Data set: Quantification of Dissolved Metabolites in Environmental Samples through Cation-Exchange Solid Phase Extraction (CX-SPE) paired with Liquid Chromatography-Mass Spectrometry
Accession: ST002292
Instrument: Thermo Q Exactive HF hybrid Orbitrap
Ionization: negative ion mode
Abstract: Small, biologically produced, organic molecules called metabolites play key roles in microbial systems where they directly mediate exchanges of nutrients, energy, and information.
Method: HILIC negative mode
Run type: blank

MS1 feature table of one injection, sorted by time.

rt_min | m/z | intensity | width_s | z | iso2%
1.24 | 149.046 | 2.6e5 | 6 | - | -
1.24 | 89.013 | 2.1e5 | 7 | - | -
1.24 | 216.089 | 2.0e5 | 6 | - | -
1.24 | 202.073 | 2.0e5 | 6 | - | -
1.24 | 190.073 | 1.9e5 | 6 | - | -
1.24 | 183.067 | 1.7e5 | 6 | - | -
1.24 | 185.083 | 1.7e5 | 7 | - | -
1.24 | 104.024 | 1.6e5 | 7 | - | -
1.24 | 156.056 | 1.5e5 | 6 | - | -
1.24 | 173.046 | 1.5e5 | 14 | - | -
1.24 | 109.051 | 1.4e5 | 7 | - | -
1.24 | 148.062 | 1.3e5 | 6 | - | -
1.24 | 142.040 | 1.3e5 | 6 | - | -
1.24 | 84.019 | 1.3e5 | 6 | - | -
1.24 | 188.094 | 1.3e5 | 6 | - | -
1.24 | 165.078 | 1.3e5 | 6 | - | -
1.24 | 158.072 | 1.3e5 | 6 | - | -
1.24 | 94.040 | 1.2e5 | 6 | - | -
1.24 | 110.043 | 1.2e5 | 6 | - | -
1.24 | 203.094 | 1.1e5 | 15 | - | -
1.24 | 155.036 | 1.1e5 | 8 | - | -
1.24 | 98.035 | 1.0e5 | 6 | - | -
1.24 | 228.089 | 1.0e5 | 7 | - | -
1.24 | 115.029 | 9.9e4 | 13 | - | -
1.24 | 117.045 | 9.4e4 | 5 | - | -
1.24 | 193.073 | 8.9e4 | 4 | - | -
1.24 | 176.083 | 8.9e4 | 14 | - | -
1.24 | 227.105 | 8.8e4 | 7 | - | -
1.24 | 187.073 | 8.7e4 | 23 | - | -
1.24 | 147.031 | 8.6e4 | 6 | - | -
1.24 | 139.051 | 8.4e4 | 7 | - | -
1.24 | 149.083 | 8.2e4 | 7 | - | -
1.24 | 146.046 | 7.1e4 | 8 | - | -
1.24 | 241.085 | 7.1e4 | 14 | - | -
1.24 | 119.035 | 6.5e4 | 13 | - | -
1.24 | 223.074 | 6.3e4 | 12 | - | -
1.24 | 197.083 | 6.3e4 | 19 | - | -
1.24 | 137.071 | 6.2e4 | 14 | - | -
1.24 | 172.051 | 5.9e4 | 21 | - | -
1.24 | 125.899 | 5.7e4 | 7 | - | -
1.24 | 103.028 | 5.6e4 | 6 | - | -
1.24 | 218.105 | 5.6e4 | 28 | - | -
1.24 | 199.062 | 5.5e4 | 22 | - | -
1.24 | 242.105 | 5.4e4 | 21 | - | -
1.24 | 215.105 | 5.3e4 | 21 | - | -
1.24 | 154.062 | 4.8e4 | 8 | - | -
1.24 | 214.110 | 4.8e4 | 16 | - | -
1.24 | 135.039 | 4.7e4 | 5 | - | -
1.24 | 134.046 | 4.7e4 | 24 | - | -
1.24 | 179.093 | 4.6e4 | 45 | - | -
1.27 | 134.864 | 5.7e4 | 42 | - | -
1.29 | 136.991 | 5.4e4 | 76 | - | -
1.34 | 132.867 | 7.9e4 | 65 | - | -
1.37 | 379.069 | 2.8e5 | 9 | 1 | -
1.37 | 236.032 | 1.9e5 | 7 | - | -
1.37 | 449.144 | 1.5e5 | 9 | 1 | -
1.37 | 358.134 | 1.4e5 | 7 | - | -
1.37 | 183.067 | 1.2e5 | 7 | - | -
1.37 | 229.063 | 7.4e4 | 76 | - | -
1.37 | 378.146 | 6.4e4 | 74 | - | -
1.37 | 297.074 | 5.6e4 | 6 | - | -
1.38 | 256.022 | 3.6e5 | 7 | - | -
1.38 | 393.082 | 1.9e5 | 9 | - | -
1.38 | 293.079 | 8.2e4 | 6 | - | -
1.38 | 292.083 | 7.2e4 | 9 | - | -
1.38 | 227.724 | 5.6e4 | 8 | - | -
1.40 | 253.047 | 9.0e4 | 8 | - | -
1.41 | 296.130 | 8.0e4 | 8 | - | -
1.41 | 219.078 | 6.2e4 | 6 | - | -
1.41 | 165.041 | 6.1e4 | 10 | - | -
1.41 | 209.085 | 6.0e4 | 4 | - | -
1.43 | 208.098 | 2.3e5 | 10 | - | -
1.43 | 279.128 | 2.0e5 | 6 | - | -
1.43 | 265.158 | 1.6e5 | 8 | - | -
1.43 | 305.086 | 1.3e5 | 9 | - | -
1.43 | 241.011 | 8.0e4 | 7 | - | -
1.43 | 261.052 | 6.8e4 | 6 | - | -
1.43 | 359.187 | 6.0e4 | 8 | - | -
1.43 | 275.032 | 5.6e4 | 5 | - | -
1.43 | 280.083 | 4.6e4 | 6 | - | -
1.45 | 275.130 | 3.5e5 | 22 | 1 | -
1.45 | 225.052 | 2.4e5 | 7 | - | -
1.45 | 236.106 | 1.4e5 | 9 | - | -
1.45 | 168.989 | 1.2e5 | 4 | - | -
1.45 | 342.138 | 9.3e4 | 7 | - | -
1.45 | 345.081 | 8.2e4 | 7 | - | -
1.45 | 317.086 | 7.5e4 | 7 | - | -
1.45 | 102.055 | 7.2e4 | 86 | - | -
1.46 | 301.109 | 4.0e5 | 18 | - | -
1.46 | 303.124 | 3.6e5 | 20 | - | -
1.46 | 301.145 | 3.5e5 | 17 | 1 | -
1.46 | 223.134 | 3.5e5 | 7 | - | -
1.46 | 299.130 | 3.5e5 | 18 | - | -
1.46 | 197.155 | 2.9e5 | 7 | - | -
1.46 | 315.161 | 2.5e5 | 19 | - | -
1.46 | 313.145 | 2.4e5 | 16 | - | -
1.46 | 298.073 | 2.4e5 | 7 | 1 | -
1.46 | 99.080 | 2.2e5 | 6 | - | -
1.46 | 311.130 | 2.1e5 | 15 | - | -
1.46 | 221.155 | 2.1e5 | 9 | - | -
1.46 | 301.182 | 1.7e5 | 9 | - | -
1.46 | 319.065 | 1.6e5 | 11 | - | -
1.46 | 257.155 | 1.4e5 | 11 | - | -
1.46 | 195.139 | 1.4e5 | 9 | - | -
1.46 | 345.135 | 1.4e5 | 22 | - | -
1.46 | 325.146 | 1.3e5 | 17 | - | -
1.46 | 306.115 | 1.3e5 | 8 | - | -
1.46 | 329.177 | 1.3e5 | 21 | - | -
1.46 | 179.144 | 1.1e5 | 6 | - | -
1.46 | 321.172 | 1.1e5 | 17 | - | -
1.46 | 169.061 | 1.1e5 | 7 | - | -
1.46 | 465.139 | 1.0e5 | 7 | - | -
1.46 | 295.156 | 1.0e5 | 10 | - | -
1.46 | 355.156 | 9.9e4 | 9 | - | -
1.46 | 302.043 | 9.6e4 | 7 | - | -
1.46 | 407.097 | 9.3e4 | 11 | - | -
1.46 | 263.057 | 8.9e4 | 9 | - | -
1.46 | 359.097 | 7.2e4 | 8 | - | -
1.46 | 343.102 | 6.6e4 | 7 | - | -
1.46 | 357.045 | 6.5e4 | 8 | - | -
1.46 | 349.167 | 5.4e4 | 7 | - | -
1.48 | 317.140 | 3.2e5 | 20 | - | -
1.48 | 255.070 | 1.6e5 | 13 | - | -
1.48 | 343.156 | 1.6e5 | 22 | - | -
1.48 | 307.156 | 1.4e5 | 17 | - | -
1.48 | 309.172 | 1.3e5 | 10 | - | -
1.48 | 341.140 | 1.3e5 | 15 | - | -
1.48 | 327.161 | 1.3e5 | 17 | - | -
1.48 | 343.066 | 1.3e5 | 10 | - | -
1.48 | 272.061 | 1.3e5 | 5 | - | -
1.48 | 307.065 | 1.1e5 | 10 | - | -
1.48 | 269.140 | 1.0e5 | 10 | - | -
1.48 | 339.125 | 9.1e4 | 14 | - | -
1.48 | 297.152 | 9.0e4 | 22 | - | -
1.48 | 327.182 | 7.7e4 | 7 | - | -
1.48 | 375.092 | 7.4e4 | 11 | - | -
1.48 | 339.161 | 7.2e4 | 9 | - | -
1.48 | 353.140 | 6.1e4 | 8 | - | -
1.48 | 357.082 | 5.6e4 | 4 | - | -
1.49 | 191.046 | 3.6e5 | 6 | - | -
1.49 | 235.061 | 3.0e5 | 8 | - | -
1.49 | 229.018 | 2.1e5 | 16 | - | -
1.49 | 208.000 | 2.1e5 | 7 | - | -
1.49 | 331.066 | 2.0e5 | 8 | - | -
1.49 | 317.176 | 1.9e5 | 21 | - | -
1.49 | 61.017 | 1.4e5 | 10 | - | -
1.49 | 361.078 | 1.1e5 | 11 | - | -
1.49 | 361.167 | 8.0e4 | 15 | - | -
1.49 | 293.086 | 6.7e4 | 4 | - | -
1.49 | 369.135 | 5.8e4 | 10 | - | -
1.51 | 313.109 | 2.9e5 | 16 | - | -
1.51 | 281.083 | 2.8e5 | 10 | - | -
1.51 | 303.071 | 2.7e5 | 8 | - | -
1.51 | 224.093 | 2.5e5 | 13 | - | -
1.51 | 327.125 | 2.1e5 | 16 | - | -
1.51 | 220.995 | 2.1e5 | 8 | - | -
1.51 | 287.166 | 1.9e5 | 15 | - | -
1.51 | 311.094 | 1.7e5 | 11 | - | -
1.51 | 283.134 | 1.7e5 | 14 | - | -
1.51 | 225.016 | 1.6e5 | 10 | - | -
1.51 | 325.109 | 1.4e5 | 11 | - | -
1.51 | 307.099 | 1.4e5 | 9 | - | -
1.51 | 299.166 | 1.1e5 | 9 | - | -
1.51 | 328.029 | 1.1e5 | 6 | - | -
1.51 | 263.108 | 1.0e5 | 6 | - | -
1.51 | 233.155 | 9.2e4 | 13 | - | -
1.51 | 304.128 | 8.3e4 | 12 | - | -
1.51 | 236.057 | 7.3e4 | 8 | - | -
1.51 | 375.146 | 7.0e4 | 12 | - | -
1.51 | 300.133 | 7.0e4 | 11 | - | -
1.53 | 207.103 | 3.8e5 | 20 | - | -
1.53 | 289.055 | 3.8e5 | 7 | - | -
1.53 | 315.071 | 3.7e5 | 14 | - | -
1.53 | 187.134 | 3.5e5 | 7 | - | -
1.53 | 221.045 | 3.3e5 | 8 | - | -
1.53 | 315.125 | 3.0e5 | 15 | - | -
1.53 | 281.151 | 2.2e5 | 7 | - | -
1.53 | 317.050 | 2.2e5 | 8 | - | -
1.53 | 329.140 | 2.0e5 | 18 | - | -
1.53 | 231.139 | 2.0e5 | 10 | - | -
1.53 | 331.120 | 2.0e5 | 17 | - | -
1.53 | 290.086 | 1.8e5 | 7 | - | -
1.53 | 317.104 | 1.7e5 | 19 | - | -
1.53 | 224.020 | 1.5e5 | 6 | - | -
1.53 | 373.039 | 1.4e5 | 8 | - | -
1.53 | 293.140 | 1.3e5 | 24 | - | -
1.53 | 315.088 | 1.3e5 | 11 | - | -
1.53 | 309.115 | 1.2e5 | 10 | - | -
1.53 | 284.133 | 9.9e4 | 5 | - | -
1.53 | 357.172 | 7.7e4 | 12 | - | -
1.53 | 309.080 | 7.7e4 | 9 | - | -
1.53 | 312.071 | 7.5e4 | 5 | - | -
1.54 | 178.087 | 3.2e5 | 6 | - | -
1.54 | 291.124 | 3.1e5 | 19 | - | -
1.54 | 267.103 | 2.8e5 | 10 | - | -
1.54 | 295.099 | 2.8e5 | 10 | - | -
1.54 | 283.098 | 2.6e5 | 15 | - | -
1.54 | 235.134 | 2.2e5 | 19 | - | -
1.54 | 291.161 | 2.0e5 | 15 | - | -
1.54 | 170.028 | 2.0e5 | 6 | - | -
